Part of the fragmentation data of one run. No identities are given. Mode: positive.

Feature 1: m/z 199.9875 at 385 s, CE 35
158.8552:9999

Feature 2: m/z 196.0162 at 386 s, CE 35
154.9490:9999
138.0565:8315
177.9497:983
151.9102:932
139.0726:908
151.0874:732
176.9820:483
167.9695:426

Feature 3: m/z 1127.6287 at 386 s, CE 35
1113.7061:9999

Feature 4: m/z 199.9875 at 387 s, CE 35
158.8613:9999

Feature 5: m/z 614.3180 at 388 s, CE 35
594.0556:9999
590.5821:7192
591.3668:4965
515.4643:4155
541.8948:3835
595.5768:3405
571.9384:2876
473.3531:2724
596.5489:2519
534.8403:2364
502.5792:2253
568.7646:1994
510.1671:1544
371.1518:1452
479.0187:1301
539.6646:1238
572.5920:1235
557.5248:995
320.8545:922

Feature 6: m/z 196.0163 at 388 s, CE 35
154.9173:9999
137.9921:7626
139.0283:921
178.0765:715
177.1835:420

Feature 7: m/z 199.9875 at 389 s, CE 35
158.8725:9999

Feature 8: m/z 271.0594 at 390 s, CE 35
153.0314:9999
203.0094:9921
229.0821:8998
271.0559:8544
253.1161:6811
243.0743:5463
230.0835:3349
118.9250:1821
213.0890:1821
145.0224:1632
146.9741:1571
159.0313:1550
197.2171:1288
163.1780:1164
172.0513:1150
211.1420:1016
255.9597:998
191.0896:908
170.9096:889
215.0782:889
255.1924:814
247.0778:802
258.9615:653
158.1138:625
209.1372:605
156.8738:584
121.1430:560
235.2700:518
201.0281:475
127.0977:429
79.9351:376
205.0352:370
112.8621:359
155.1266:332
254.1948:325

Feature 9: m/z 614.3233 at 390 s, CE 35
595.8349:9999
522.7149:7226
571.0260:3984
462.2176:3672
585.9568:3188
559.4733:2995
566.1736:2988
577.9907:1654
577.3026:1651
578.6282:1139

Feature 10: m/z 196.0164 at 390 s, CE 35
154.8737:9999
138.0678:8495
139.0644:1074
151.8297:698
166.9611:332

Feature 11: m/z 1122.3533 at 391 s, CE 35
990.0706:9999
890.2042:4858
878.1331:3542
991.2251:3171
778.2502:2129
891.2167:1365
779.3661:763
879.2573:725
790.2190:674
766.3373:665
767.0507:652
1104.4404:616
754.1205:584
678.5004:460
667.1916:448
791.2619:447
970.2234:426
646.2343:422
542.8094:319

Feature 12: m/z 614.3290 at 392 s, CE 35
595.8913:9999
584.3423:5864
597.0079:5268
567.4968:5205
572.4000:4787
482.0613:3134
579.8195:3047
533.7022:2512
337.3674:1750
202.8409:1669
311.3893:1618
504.0309:1362
458.2962:1166
522.0377:1039
560.6747:912

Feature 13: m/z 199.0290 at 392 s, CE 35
157.8855:9999
96.9486:2202
82.9953:1754
81.0196:1296
106.9417:1290
92.9815:969
111.1181:909
121.0571:832
94.9644:820
114.0266:726
181.1045:725
100.0122:698
69.1015:662
163.1302:592
128.0280:587
72.0931:504
125.1132:454
85.9950:418
66.8862:407
79.0115:390
96.1199:372
98.0806:342

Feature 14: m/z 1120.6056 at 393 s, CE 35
890.3069:9999
990.3112:4943
645.9773:4123
779.2178:3947

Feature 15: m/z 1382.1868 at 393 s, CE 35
1363.7239:9999
888.7821:2059

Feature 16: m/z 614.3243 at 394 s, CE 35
572.8472:9999
595.8668:5639
596.9052:5566
478.8770:4912
515.8959:4646
575.4719:4155
445.3578:2846
460.3223:2768
529.5322:2468
571.7715:1661
599.0256:1660
578.5434:1564
534.9772:1505
461.4376:1344
522.3961:1216
433.5167:987
212.9601:983
567.6739:686

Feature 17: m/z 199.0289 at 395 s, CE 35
157.9450:9999
107.0970:1539
82.9984:1396
111.0499:1317
100.0428:975
121.0738:971
97.1171:936
68.9631:774
128.0131:759
181.1543:734
95.0248:677
93.0584:669
81.0188:622
114.1361:620
71.9871:445
125.0702:408
123.1108:378
83.9591:368
139.1836:332
163.1362:327

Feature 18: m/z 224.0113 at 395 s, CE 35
182.9900:9999
207.1600:2666
208.0945:2215
200.8887:1584
206.1406:1401
205.2002:1127
178.1094:522
196.0037:416
148.9776:405
151.8743:347
195.0405:327
179.2104:323
153.0041:302

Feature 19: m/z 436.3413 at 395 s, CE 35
390.9986:9999
394.7416:673
426.8266:468
389.6963:319

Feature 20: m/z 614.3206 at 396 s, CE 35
572.5781:9999
596.5231:6518
602.4216:5991
244.0861:5224
588.7031:4567
570.0732:4043
590.9570:3842
606.0613:3676
416.2139:2990
469.1548:2773
586.1168:2724
567.7886:2329
229.9432:1968
593.4489:1953
568.6220:1832
517.7499:1557
531.6305:1535
589.5849:1380
411.2065:1363
598.7178:1089
457.2830:843

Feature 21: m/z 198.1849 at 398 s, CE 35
156.9183:9999
82.9746:6484
96.9827:5629
179.9588:4628
120.9968:3862
80.9551:3711
95.0378:3440
107.0089:3415
68.9969:3127
111.1027:2612
92.9786:2478
99.9432:2292
127.9696:1786
114.0784:1704
79.0000:1671
85.9845:1450
125.0482:1163
109.1035:1152
163.2067:1112
135.0545:995
66.9636:981
72.0868:977
139.0523:727
124.1117:713
142.0321:702
110.1127:657
96.0758:538
181.2115:538
138.0350:496
105.0872:368
155.1484:314

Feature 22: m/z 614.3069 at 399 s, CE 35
596.0544:9999
579.1741:3488
539.7205:3413
593.4709:3127
238.0973:2807
561.8663:2785
356.8963:2512
596.6784:2246
594.7370:1904
299.1662:1813
257.9338:1805
435.8939:1748
591.6726:1709
565.1890:1661
577.9846:1650
572.6561:1139
450.1317:1118
611.4211:953
555.5851:772
570.9606:770
521.3961:472
568.6613:458

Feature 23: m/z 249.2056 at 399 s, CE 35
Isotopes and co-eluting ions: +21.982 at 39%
172.9859:9999
230.9940:1857
115.0171:1692
116.9234:1460
203.0882:1247
174.9187:1090
220.9211:704
207.8566:456
133.0012:378
159.0518:349
193.0702:323
207.1084:310

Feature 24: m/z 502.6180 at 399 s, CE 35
485.2304:9999
481.7928:5693
468.8516:5014
484.0935:3369
493.3981:3066
457.1653:2873
464.1223:2861
423.9798:2568
461.1751:1449
343.2459:1360
467.2624:1272
422.7922:1211
440.7346:1172
394.1530:1097
357.9814:945
270.7120:754
385.1033:642
290.3472:585
229.1541:583

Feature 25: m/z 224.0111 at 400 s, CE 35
182.9379:9999
206.0972:2208
208.0463:1858
207.1350:1778
200.9464:1095
153.0608:823
196.1688:735
178.1081:607
205.0317:435

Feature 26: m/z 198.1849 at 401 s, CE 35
156.8897:9999
97.0435:6098
82.9803:5663
180.0183:4345
121.0475:3452
68.9599:2993
106.9814:2873
80.9530:2871
95.0775:2832
99.8794:2766
111.0295:2475
93.0491:2373
113.9877:1660
128.0562:1346
78.9638:1291
72.0445:1254
125.0855:1040
67.0196:918
86.0383:886
135.1654:826
109.0349:637
139.0508:597
162.9984:592
71.0201:541
142.1486:475
96.0741:370
154.1837:364
138.0703:308
169.9840:307

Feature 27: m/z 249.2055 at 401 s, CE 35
173.1188:9999
114.9274:3554
231.0220:2120
117.0119:1606
221.0388:1286
174.9813:1251
203.1000:886
208.0900:725
193.0513:673
205.0324:540
100.9725:525
158.8701:412
207.1922:364

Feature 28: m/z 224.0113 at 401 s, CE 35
182.9305:9999
207.0516:2375
208.0394:2259
206.1048:1478
205.0746:684
209.0941:508
196.1977:498
167.1164:382
200.9354:359
178.0800:328

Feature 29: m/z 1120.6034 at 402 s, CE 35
1035.9470:9999
1074.3573:5561
878.0547:3296
433.9343:2469

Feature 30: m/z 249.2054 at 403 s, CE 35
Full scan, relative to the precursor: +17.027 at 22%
172.9354:9999
115.0712:2335
231.1561:1950
117.0256:1393
203.0369:1069
175.0017:1027
208.0243:778
221.0677:501
193.1679:412
159.0343:392

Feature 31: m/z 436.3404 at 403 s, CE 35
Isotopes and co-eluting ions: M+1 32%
391.1749:9999
394.8854:996
148.9223:928
418.3654:893
415.4454:513
426.7408:472
392.6835:471
419.2131:384
374.8137:312

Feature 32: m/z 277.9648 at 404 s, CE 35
235.2166:9999
237.0021:5395
260.0001:2247
259.0602:782
261.0638:575
231.1762:453
233.9316:438
232.1767:420
192.1406:404
147.1131:347
219.1044:330

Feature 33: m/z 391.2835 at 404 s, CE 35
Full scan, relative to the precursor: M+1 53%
148.9630:9999
150.0828:6987
351.0100:3542
166.9863:2505
368.8170:2131
280.0001:1844
278.9715:1429
363.9267:1301
347.1366:1197
288.7600:1112
364.9818:993
168.0687:879
374.0607:688
328.0152:640
374.7880:588
165.1626:520
230.2862:502
348.9308:481
315.3073:452
320.6631:423
301.9609:373
316.8465:362
359.2470:314

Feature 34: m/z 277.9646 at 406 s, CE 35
235.1338:9999
236.9713:4580
260.0259:1214
259.1425:1167
231.0811:557
232.2122:518
206.0272:482
249.2403:481

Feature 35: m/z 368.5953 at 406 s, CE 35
327.1883:9999
350.8935:2025
328.2188:1095
235.1362:1047
345.3199:893
349.9330:730
340.3575:716
280.9113:595
237.1221:563
346.1255:534
354.3164:504
242.1883:479
177.0876:437
313.0466:332
217.2121:309

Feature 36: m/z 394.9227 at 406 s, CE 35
353.7566:9999
349.0926:8193
348.4102:6318
276.2016:5454
290.0775:5375
371.8042:4841
367.1930:4609
293.1172:4550
339.0713:4541
334.0098:4399
150.0606:4397
352.2428:4157
173.1396:4025
283.1299:3664
325.6950:3523
377.0172:3205
308.1945:3115
278.1268:2773
350.9642:2610
247.2562:2556
259.1906:2221
204.1620:2002
296.2903:1487
363.8531:1405
376.2301:1164
310.2582:1156
331.2444:1084
313.0434:1080
300.1656:684
304.8610:676

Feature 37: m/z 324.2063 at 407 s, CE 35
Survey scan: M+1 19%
268.1843:9999
212.0713:343

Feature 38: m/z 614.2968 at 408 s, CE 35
593.0121:9999
572.5179:8188
539.7567:7011
595.7108:6782
591.6351:6703
540.5275:6557
590.3467:6493
603.6057:4301
432.7076:4162
501.3865:3593
559.5543:3293
601.2326:3242
570.7692:2374
568.0508:2219
363.1736:1870
521.5760:1780
495.0353:1340
594.7330:1166
555.0519:1162
473.5514:1161
596.6220:1146
581.5289:1080
536.0146:993
573.3416:729

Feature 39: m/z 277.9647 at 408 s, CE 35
235.2314:9999
236.9802:6196
260.0253:2614
236.2646:1553
259.0972:1232
231.0911:468
249.1421:461
254.8566:377

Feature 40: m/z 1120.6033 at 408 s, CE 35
321.9729:9999
646.2405:7402
1068.1174:5815
1074.5504:3454
867.5693:3037
990.1809:2702

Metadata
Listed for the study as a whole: Petroselinum crispum, blank sample
MS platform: LTQ-FT (Thermo Fisher Scientific)
This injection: tissue: shoot; organism: Petroselinum crispum; treatment: cultivation shelf grown; cultivar: Paramount
Study: LC-MS analysis of parsley
